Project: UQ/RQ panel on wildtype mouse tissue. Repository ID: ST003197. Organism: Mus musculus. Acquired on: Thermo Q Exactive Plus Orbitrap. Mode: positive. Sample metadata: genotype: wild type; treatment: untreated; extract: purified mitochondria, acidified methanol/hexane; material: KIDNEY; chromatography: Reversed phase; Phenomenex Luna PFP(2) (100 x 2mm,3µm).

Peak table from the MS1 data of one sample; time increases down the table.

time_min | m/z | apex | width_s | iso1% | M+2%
2.95 | 944.507 | 4.7e4 | 27 | - | -
2.95 | 926.543 | 4.4e4 | 3 | - | -
2.95 | 903.568 | 5.0e4 | 2 | - | -
2.95 | 806.323 | 1.4e5 | 2 | 63 | -
2.95 | 762.611 | 1.2e5 | 3 | - | -
2.95 | 891.519 | 7.8e4 | 26 | - | -
2.95 | 913.572 | 6.9e4 | 28 | - | -
2.95 | 832.243 | 4.9e4 | 2 | - | -
2.95 | 943.494 | 3.9e4 | 47 | - | -
2.95 | 868.535 | 6.6e4 | 60 | - | -
2.95 | 924.539 | 4.9e4 | 15 | - | -
2.95 | 875.537 | 4.5e4 | 64 | - | -
2.96 | 897.525 | 4.0e4 | 3 | - | -
2.96 | 786.609 | 9.4e4 | 2 | - | -
2.96 | 878.557 | 4.5e4 | 2 | - | -
2.96 | 881.599 | 5.1e4 | 3 | - | -
2.96 | 903.574 | 4.7e4 | 2 | - | -
2.97 | 923.549 | 8.3e4 | 69 | - | -
2.97 | 858.555 | 5.9e4 | 2 | - | -
2.97 | 860.612 | 4.6e4 | 1 | - | -
2.97 | 869.542 | 4.9e4 | 5 | - | -
2.97 | 864.573 | 4.4e4 | 1 | - | -
2.97 | 861.542 | 3.9e4 | 2 | - | -
2.98 | 896.533 | 7.4e4 | 1 | - | -
2.98 | 850.522 | 4.2e4 | 1 | - | -
2.98 | 600.507 | 5.4e4 | 4 | - | -
2.99 | 881.606 | 4.3e4 | 3 | - | -
2.99 | 908.618 | 4.3e4 | 1 | - | -
3.00 | 773.579 | 6.0e4 | 7 | - | -
3.03 | 927.530 | 5.4e4 | 58 | - | -
3.03 | 612.183 | 4.9e4 | 73 | - | -
3.04 | 922.540 | 1.3e5 | 86 | - | -
3.04 | 890.547 | 1.2e5 | 3 | - | -
3.04 | 826.543 | 4.2e4 | 4 | - | -
3.05 | 822.596 | 5.8e4 | 4 | - | -
3.06 | 896.555 | 7.9e4 | 16 | - | -
3.06 | 926.537 | 5.0e4 | 9 | - | -
3.07 | 878.570 | 5.1e4 | 8 | - | -
3.07 | 833.242 | 5.0e4 | 54 | - | -
3.07 | 826.555 | 4.7e4 | 10 | - | -
